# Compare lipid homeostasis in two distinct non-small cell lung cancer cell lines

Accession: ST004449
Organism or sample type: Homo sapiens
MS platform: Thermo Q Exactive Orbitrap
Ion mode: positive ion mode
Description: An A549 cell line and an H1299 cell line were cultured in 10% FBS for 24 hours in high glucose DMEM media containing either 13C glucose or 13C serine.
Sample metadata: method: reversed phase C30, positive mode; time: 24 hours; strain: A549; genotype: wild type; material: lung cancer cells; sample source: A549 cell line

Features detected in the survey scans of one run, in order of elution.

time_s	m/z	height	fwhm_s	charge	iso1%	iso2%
1235	770.7502	2.8e5	9	-	-	-
1236	756.7335	8.7e5	6	1	55	-
1236	754.7167	5.7e5	5	-	-	-
1236	582.5819	3.6e5	5	1	39	-
1236	672.6128	2.7e5	36	-	-	-
1237	831.6576	2.1e5	8	-	-	-
1238	740.7000	5.5e5	10	1	43	-
1238	800.6538	3.2e5	12	-	-	-
1238	760.7208	2.8e5	7	-	-	-
1239	1128.3168	1.0e6	5	-	-	-
1239	1161.9085	5.8e5	6	1	70	-
1239	1368.2239	3.3e5	9	1	87	-
1239	547.2882	1.9e5	21	-	-	-
1240	812.6979	8.0e5	6	-	-	-
1240	1025.9353	5.8e5	9	-	-	-
1240	832.7643	4.8e5	6	-	-	-
1240	800.7058	4.7e5	4	-	-	-
1240	834.7708	3.3e5	5	-	-	-
1240	622.6126	3.0e5	9	1	47	-
1240	982.8615	2.9e5	39	-	-	-
1240	646.6333	2.6e5	27	-	-	-
1240	834.6764	2.6e5	6	-	-	-
1240	616.4629	2.4e5	8	-	-	-
1240	606.6094	1.9e5	7	-	-	-
1240	272.2232	1.9e5	17	-	-	-
1240	822.7307	8.0e5	6	-	-	-
1240	824.7380	5.7e5	6	-	-	-
1240	565.5190	5.0e5	5	-	-	-
1240	828.7516	5.0e5	5	-	-	-
1240	794.6870	3.4e5	4	-	-	-
1240	852.7456	2.2e5	5	-	-	-
1240	854.7504	2.1e5	6	-	-	-
1240	293.1746	1.9e5	9	-	-	-
1240	808.7349	1.9e5	4	-	-	-
1240	842.8006	1.8e5	3	-	-	-
1241	610.5765	4.5e5	11	1	54	-
1241	949.8707	4.3e5	9	1	83	-
1241	840.6985	4.0e5	6	-	-	-
1241	1024.9392	3.7e5	9	-	-	-
1241	604.6026	3.3e5	6	1	61	-
